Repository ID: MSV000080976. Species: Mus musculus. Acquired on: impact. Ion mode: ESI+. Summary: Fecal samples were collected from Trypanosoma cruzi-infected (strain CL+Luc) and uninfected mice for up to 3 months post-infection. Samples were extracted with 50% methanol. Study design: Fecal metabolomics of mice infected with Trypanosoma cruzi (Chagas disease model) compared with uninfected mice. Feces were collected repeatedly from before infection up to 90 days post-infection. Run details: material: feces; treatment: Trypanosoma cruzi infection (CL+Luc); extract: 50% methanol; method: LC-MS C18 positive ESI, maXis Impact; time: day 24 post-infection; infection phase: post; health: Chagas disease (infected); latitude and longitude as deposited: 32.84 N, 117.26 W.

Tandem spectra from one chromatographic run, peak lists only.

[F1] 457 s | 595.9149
Peak m/z | Intensity
----- | -----
117.096 | 100
103.044 | 67
569.380 | 59
175.137 | 54
233.180 | 38
477.268 | 38
419.227 | 37
593.355 | 37
535.311 | 35
205.113 | 33
361.186 | 32
115.081 | 30
99.087 | 28
147.070 | 26

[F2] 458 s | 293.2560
Peak m/z | Intensity
----- | -----
95.091 | 100
81.076 | 86
109.106 | 41
93.076 | 32
67.061 | 32
107.091 | 28
159.121 | 23
149.138 | 19
79.060 | 18
135.121 | 17
121.107 | 15
145.105 | 15
123.123 | 15
131.089 | 13

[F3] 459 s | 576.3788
Peak m/z | Intensity
----- | -----
433.242 | 100
103.044 | 96
175.137 | 95
547.361 | 84
157.128 | 83
117.095 | 80
491.283 | 78
375.200 | 76
313.201 | 75
549.324 | 74
276.069 | 67
547.871 | 64
233.179 | 50
389.254 | 45

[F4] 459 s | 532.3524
Peak m/z | Intensity
----- | -----
496.333 | 100
496.834 | 58
131.074 | 28
497.337 | 23
117.096 | 8
497.840 | 5
103.080 | 5
519.313 | 4
230.123 | 3
81.039 | 3
313.203 | 3
403.228 | 3
385.220 | 3
327.184 | 3

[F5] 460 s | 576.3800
Peak m/z | Intensity
----- | -----
117.096 | 100
103.044 | 64
433.245 | 58
375.204 | 57
547.369 | 57
491.286 | 54
175.137 | 50
87.049 | 47
547.867 | 45
276.070 | 43
115.079 | 42
549.327 | 40
99.085 | 39
317.159 | 38

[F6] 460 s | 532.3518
Peak m/z | Intensity
----- | -----
496.333 | 100
496.829 | 45
131.075 | 25
497.334 | 23
389.256 | 6
117.096 | 6
175.139 | 5
529.343 | 5
403.233 | 4
180.074 | 3

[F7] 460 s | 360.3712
Peak m/z | Intensity
----- | -----
268.304 | 100
91.060 | 61
269.306 | 17
109.103 | 6

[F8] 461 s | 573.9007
Peak m/z | Intensity
----- | -----
117.096 | 100
491.288 | 95
375.204 | 91
175.138 | 78
547.362 | 75
313.204 | 74
549.329 | 65
276.070 | 58
269.253 | 51
133.093 | 47
233.177 | 46
317.166 | 46
217.199 | 44
103.045 | 41

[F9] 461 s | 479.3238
Peak m/z | Intensity
----- | -----
395.256 | 100
396.259 | 30
327.192 | 28
165.093 | 22
306.284 | 19
93.076 | 15
187.038 | 15
107.092 | 14
166.108 | 13
161.136 | 12
109.107 | 12
177.095 | 11

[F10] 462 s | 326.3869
Peak m/z | Intensity
----- | -----
186.226 | 100
187.228 | 8
95.091 | 8
184.206 | 8

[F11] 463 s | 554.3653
Peak m/z | Intensity
----- | -----
525.354 | 100
525.855 | 57
389.216 | 54
447.258 | 41
117.097 | 36
331.174 | 31
117.059 | 29
505.296 | 28
175.137 | 20
506.305 | 19
371.235 | 14
526.348 | 13
552.677 | 12
371.206 | 12

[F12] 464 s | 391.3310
Peak m/z | Intensity
----- | -----
123.049 | 100
149.064 | 38
163.079 | 32
137.065 | 16
124.054 | 7
97.106 | 6
83.090 | 6
389.257 | 6
359.263 | 6
177.091 | 5

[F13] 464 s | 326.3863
Peak m/z | Intensity
----- | -----
326.382 | 100
186.227 | 23
184.206 | 3
187.228 | 3

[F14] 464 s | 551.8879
Peak m/z | Intensity
----- | -----
525.354 | 100
525.855 | 80
505.302 | 76
389.217 | 64
447.255 | 60
117.097 | 54
447.294 | 52
313.202 | 42
255.157 | 38
331.177 | 38
291.222 | 35
448.262 | 30
526.356 | 30
175.101 | 27

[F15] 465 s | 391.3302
Peak m/z | Intensity
----- | -----
123.049 | 100
163.080 | 30
149.064 | 19
137.063 | 10
161.138 | 7
95.090 | 7
389.261 | 5

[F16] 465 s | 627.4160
Peak m/z | Intensity
----- | -----
591.394 | 100
131.075 | 77
591.893 | 66
592.396 | 42
103.080 | 24
117.097 | 18
175.137 | 15
625.912 | 14
132.078 | 10
593.344 | 10
259.143 | 9
419.231 | 9
592.906 | 9
247.154 | 8

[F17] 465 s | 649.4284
Peak m/z | Intensity
----- | -----
335.259 | 100
131.075 | 34
613.408 | 28
117.096 | 21
336.264 | 18
613.904 | 17
175.136 | 17
647.442 | 11
87.052 | 8
233.179 | 8
115.081 | 6
614.424 | 6
99.086 | 6
620.925 | 6

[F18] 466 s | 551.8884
Peak m/z | Intensity
----- | -----
389.215 | 100
525.351 | 96
117.098 | 75
505.297 | 69
525.860 | 69
447.257 | 67
389.252 | 58
175.137 | 53
331.184 | 53
255.157 | 52
157.108 | 42
175.100 | 41
518.345 | 40
545.372 | 38

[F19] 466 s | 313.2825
Peak m/z | Intensity
----- | -----
95.091 | 100
81.076 | 83
109.106 | 70
107.092 | 65
121.106 | 55
133.106 | 53
93.076 | 47
97.106 | 45
147.123 | 44
135.121 | 44
83.091 | 37
91.061 | 36
119.089 | 35
161.139 | 30

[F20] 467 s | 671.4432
Peak m/z | Intensity
----- | -----
348.290 | 100
117.095 | 38
175.138 | 33
391.197 | 23
157.127 | 20
389.251 | 19
233.179 | 18
103.044 | 17
349.293 | 14
186.129 | 14
623.370 | 13
313.204 | 12
157.107 | 11
642.426 | 11

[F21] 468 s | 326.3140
Peak m/z | Intensity
----- | -----
308.298 | 100
309.282 | 74
186.225 | 44
121.107 | 33
95.092 | 31
93.075 | 26
81.076 | 24
135.121 | 22
83.090 | 20
109.106 | 17
69.076 | 16
97.106 | 15
79.061 | 14
326.310 | 13

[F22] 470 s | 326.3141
Peak m/z | Intensity
----- | -----
308.298 | 100
309.282 | 71
109.106 | 54
186.225 | 52
93.075 | 36
135.123 | 31
83.090 | 30
95.091 | 30
121.106 | 29
81.076 | 27
107.091 | 27
149.139 | 20
69.074 | 17
111.088 | 15

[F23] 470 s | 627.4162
Peak m/z | Intensity
----- | -----
117.095 | 100
175.136 | 89
477.269 | 64
103.046 | 56
419.230 | 50
593.352 | 50
361.185 | 46
233.178 | 45
535.312 | 44
598.400 | 41
99.085 | 39
313.200 | 38
598.901 | 37
186.128 | 35

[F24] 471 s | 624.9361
Peak m/z | Intensity
----- | -----
622.031 | 100
117.097 | 24
623.032 | 19
175.138 | 16
621.416 | 15
598.400 | 11
419.227 | 11
540.013 | 10
103.043 | 10
535.312 | 10
593.352 | 10
389.255 | 9
157.110 | 8
361.186 | 8

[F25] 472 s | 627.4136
Peak m/z | Intensity
----- | -----
263.241 | 100
117.096 | 84
419.227 | 75
245.230 | 72
175.139 | 62
361.186 | 60
295.268 | 54
477.270 | 51
103.043 | 48
131.075 | 47
255.159 | 46
535.306 | 46
593.348 | 42
598.401 | 41

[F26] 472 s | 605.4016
Peak m/z | Intensity
----- | -----
165.096 | 100
117.096 | 55
433.247 | 37
103.044 | 35
175.134 | 35
576.384 | 33
549.328 | 31
375.202 | 30
491.287 | 23
576.891 | 21
157.127 | 18
255.161 | 17
389.252 | 17
233.179 | 16

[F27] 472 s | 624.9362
Peak m/z | Intensity
----- | -----
622.030 | 100
263.241 | 35
295.267 | 30
245.231 | 21
117.097 | 20
623.031 | 18
621.417 | 13
540.010 | 9
621.922 | 8
296.269 | 8
419.228 | 8
598.409 | 8
477.271 | 7
264.243 | 7

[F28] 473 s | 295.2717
Peak m/z | Intensity
----- | -----
95.091 | 100
133.106 | 72
81.076 | 70
109.106 | 64
119.091 | 54
147.121 | 43
121.106 | 42
93.075 | 41
107.090 | 41
161.138 | 38
245.230 | 36
83.091 | 36
105.075 | 34
135.122 | 31

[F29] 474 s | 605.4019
Peak m/z | Intensity
----- | -----
165.095 | 100
117.097 | 64
433.243 | 50
491.285 | 46
331.215 | 41
103.044 | 40
375.203 | 39
175.138 | 36
313.206 | 34
166.096 | 32
602.381 | 32
549.326 | 30
131.076 | 29
576.386 | 28

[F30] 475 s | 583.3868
Peak m/z | Intensity
----- | -----
554.370 | 100
175.138 | 87
554.877 | 71
117.097 | 67
389.220 | 57
563.347 | 44
117.059 | 39
447.259 | 37
389.254 | 37
313.203 | 34
505.303 | 32
331.174 | 26
99.085 | 25
555.377 | 25

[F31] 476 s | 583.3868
Peak m/z | Intensity
----- | -----
117.096 | 100
554.373 | 81
554.878 | 79
447.258 | 60
389.218 | 51
505.301 | 45
117.060 | 37
563.336 | 34
331.174 | 33
313.199 | 32
371.239 | 30
555.378 | 30
175.137 | 29
447.295 | 28

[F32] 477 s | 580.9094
Peak m/z | Intensity
----- | -----
117.097 | 100
554.376 | 92
447.256 | 59
505.301 | 57
554.873 | 43
117.059 | 42
389.219 | 39
175.138 | 38
99.085 | 37
563.338 | 36
313.201 | 36
577.391 | 26
389.252 | 25
233.179 | 25

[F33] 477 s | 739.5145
Peak m/z | Intensity
----- | -----
737.488 | 100
737.989 | 89
459.359 | 48
263.143 | 43
86.102 | 33
120.086 | 31
116.076 | 23
460.364 | 18
233.171 | 14
117.097 | 12
364.287 | 11
175.137 | 9
264.146 | 8
346.278 | 8

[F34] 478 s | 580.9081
Peak m/z | Intensity
----- | -----
554.375 | 100
117.096 | 63
331.175 | 45
389.218 | 44
447.277 | 40
577.889 | 39
175.135 | 36
505.303 | 35
117.061 | 31
554.886 | 27
313.201 | 27
563.344 | 25
371.250 | 24
577.386 | 24

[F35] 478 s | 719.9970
Peak m/z | Intensity
----- | -----
716.479 | 100
117.096 | 79
716.983 | 50
175.137 | 43
233.179 | 31
306.283 | 31
103.045 | 26
157.129 | 22
717.475 | 19
447.296 | 18
667.391 | 16
133.091 | 16
435.218 | 16
157.107 | 15

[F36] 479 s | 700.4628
Peak m/z | Intensity
----- | -----
117.097 | 100
175.137 | 53
565.322 | 51
157.107 | 36
389.253 | 35
681.407 | 35
233.179 | 33
391.195 | 30
103.045 | 30
158.080 | 29
449.234 | 23
157.128 | 23
133.091 | 22
623.363 | 22

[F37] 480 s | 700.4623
Peak m/z | Intensity
----- | -----
117.096 | 100
175.137 | 63
681.405 | 52
233.178 | 50
115.080 | 44
99.087 | 40
391.196 | 38
389.252 | 37
565.320 | 36
157.109 | 33
103.045 | 32
186.127 | 31
449.239 | 31
158.079 | 27

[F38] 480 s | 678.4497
Peak m/z | Intensity
----- | -----
117.096 | 100
175.136 | 95
389.253 | 43
186.129 | 42
521.294 | 42
637.376 | 42
103.044 | 41
579.335 | 36
463.249 | 35
157.129 | 33
233.179 | 32
405.213 | 27
99.087 | 27
331.212 | 26

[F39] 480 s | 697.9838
Peak m/z | Intensity
----- | -----
694.464 | 100
117.095 | 77
175.136 | 70
233.177 | 50
694.966 | 45
389.252 | 35
681.406 | 28
186.131 | 27
103.045 | 26
157.127 | 25
391.198 | 25
671.444 | 24
565.328 | 23
99.086 | 20

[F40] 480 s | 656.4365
Peak m/z | Intensity
----- | -----
175.138 | 100
117.096 | 94
99.086 | 40
389.257 | 40
651.396 | 36
535.305 | 34
361.187 | 33
233.179 | 32
593.348 | 32
103.045 | 30
157.109 | 29
627.425 | 29
477.268 | 26
157.127 | 26

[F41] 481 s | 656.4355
Peak m/z | Intensity
----- | -----
117.096 | 100
175.137 | 82
103.045 | 40
627.419 | 40
419.226 | 40
477.273 | 38
361.187 | 36
99.085 | 33
593.352 | 33
651.399 | 32
389.258 | 30
535.305 | 28
313.202 | 27
108.091 | 26

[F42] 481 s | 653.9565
Peak m/z | Intensity
----- | -----
117.096 | 100
175.137 | 89
651.397 | 40
419.228 | 38
233.180 | 36
389.255 | 35
593.356 | 34
157.127 | 31
103.044 | 30
361.185 | 29
477.273 | 27
186.128 | 25
627.420 | 23
115.080 | 23

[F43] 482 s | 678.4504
Peak m/z | Intensity
----- | -----
117.096 | 100
175.137 | 61
637.380 | 42
233.181 | 41
521.293 | 35
649.435 | 29
389.251 | 29
405.210 | 29
463.255 | 28
99.086 | 27
157.110 | 26
186.127 | 26
347.171 | 25
103.044 | 24

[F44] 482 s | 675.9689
Peak m/z | Intensity
----- | -----
672.449 | 100
117.096 | 99
175.138 | 92
233.178 | 50
672.954 | 44
405.212 | 42
637.374 | 39
521.295 | 37
103.045 | 36
186.128 | 34
389.259 | 33
463.248 | 33
87.050 | 30
157.128 | 29

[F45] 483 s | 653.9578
Peak m/z | Intensity
----- | -----
117.096 | 100
175.138 | 92
419.227 | 46
477.270 | 43
233.178 | 39
447.294 | 37
103.045 | 37
593.347 | 35
651.396 | 33
535.311 | 33
627.424 | 32
115.079 | 26
313.204 | 25
650.437 | 24

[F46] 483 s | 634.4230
Peak m/z | Intensity
----- | -----
117.097 | 100
175.137 | 52
433.243 | 43
103.044 | 38
233.177 | 34
491.287 | 33
389.249 | 32
375.205 | 31
607.369 | 30
605.408 | 29
549.327 | 29
313.202 | 27
157.127 | 26
87.050 | 25

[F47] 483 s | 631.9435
Peak m/z | Intensity
----- | -----
117.096 | 100
175.138 | 66
103.044 | 50
157.128 | 44
233.180 | 42
491.282 | 34
433.242 | 33
115.081 | 33
628.424 | 33
313.202 | 32
389.253 | 32
605.409 | 28
447.296 | 28
375.200 | 27

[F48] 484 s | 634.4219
Peak m/z | Intensity
----- | -----
117.096 | 100
175.138 | 68
103.044 | 52
605.412 | 50
375.201 | 48
607.372 | 48
433.241 | 45
549.328 | 38
491.283 | 37
233.178 | 37
161.087 | 36
605.917 | 34
317.161 | 29
157.126 | 28

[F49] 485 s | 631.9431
Peak m/z | Intensity
----- | -----
175.138 | 100
117.096 | 86
628.420 | 63
605.408 | 56
103.045 | 55
233.180 | 46
607.368 | 45
433.243 | 43
375.202 | 43
313.204 | 43
447.296 | 40
491.282 | 38
549.323 | 32
331.214 | 31

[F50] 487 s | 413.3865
Peak m/z | Intensity
----- | -----
149.101 | 100
189.132 | 48
151.080 | 38
150.104 | 16
190.133 | 12
191.113 | 11
175.117 | 9
205.127 | 9
203.147 | 8
152.084 | 6
177.094 | 5
147.121 | 5
174.108 | 4
177.131 | 4

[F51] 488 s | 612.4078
Peak m/z | Intensity
----- | -----
117.096 | 100
583.392 | 83
505.304 | 58
583.895 | 48
447.257 | 47
313.200 | 45
563.342 | 45
157.108 | 45
175.137 | 43
117.059 | 36
447.292 | 36
279.237 | 36
331.212 | 31
389.217 | 30

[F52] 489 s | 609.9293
Peak m/z | Intensity
----- | -----
117.096 | 100
583.391 | 74
447.257 | 67
389.217 | 51
175.134 | 43
583.893 | 42
117.059 | 41
505.293 | 38
607.449 | 33
331.211 | 33
115.080 | 33
447.291 | 31
371.243 | 30
607.397 | 29

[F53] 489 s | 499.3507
Peak m/z | Intensity
----- | -----
497.364 | 100
481.329 | 19
483.340 | 13
497.269 | 10
497.141 | 8

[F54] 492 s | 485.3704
Peak m/z | Intensity
----- | -----
483.382 | 100
482.369 | 8
482.261 | 6
321.278 | 6
399.327 | 4
483.268 | 3

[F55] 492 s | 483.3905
Peak m/z | Intensity
----- | -----
481.367 | 100
481.257 | 43
399.325 | 12
480.317 | 11
321.280 | 8
451.357 | 4
395.295 | 4
400.332 | 4
165.098 | 3
465.380 | 3
194.129 | 3
331.266 | 3
221.043 | 2
396.299 | 2

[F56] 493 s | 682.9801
Peak m/z | Intensity
----- | -----
117.096 | 100
175.138 | 86
233.178 | 64
651.391 | 37
103.045 | 35
115.080 | 31
535.311 | 31
108.090 | 31
593.355 | 31
157.126 | 30
99.086 | 29
389.249 | 27
477.269 | 27
679.449 | 26

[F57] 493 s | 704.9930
Peak m/z | Intensity
----- | -----
117.096 | 100
175.137 | 74
701.475 | 53
233.178 | 38
695.423 | 34
103.044 | 33
579.336 | 31
157.109 | 30
389.253 | 27
637.377 | 27
405.213 | 25
701.972 | 25
157.126 | 20
447.298 | 20

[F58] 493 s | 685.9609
Peak m/z | Intensity
----- | -----
117.096 | 100
175.137 | 81
233.180 | 67
651.392 | 65
389.254 | 60
535.311 | 55
593.355 | 53
477.268 | 50
361.186 | 49
103.045 | 47
656.444 | 41
419.230 | 39
157.107 | 38
99.087 | 34

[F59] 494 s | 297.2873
Peak m/z | Intensity
----- | -----
135.121 | 100
121.106 | 92
107.091 | 85
83.091 | 66
93.076 | 65
149.137 | 65
95.092 | 64
97.107 | 57
97.070 | 49
109.106 | 48
81.076 | 43
69.077 | 40
247.246 | 35
111.086 | 30

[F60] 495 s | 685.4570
Peak m/z | Intensity
----- | -----
117.096 | 100
175.137 | 44
233.177 | 37
651.389 | 37
419.231 | 32
447.296 | 31
477.269 | 31
103.044 | 30
593.355 | 28
186.130 | 27
535.312 | 27
389.253 | 25
361.185 | 24
99.086 | 19
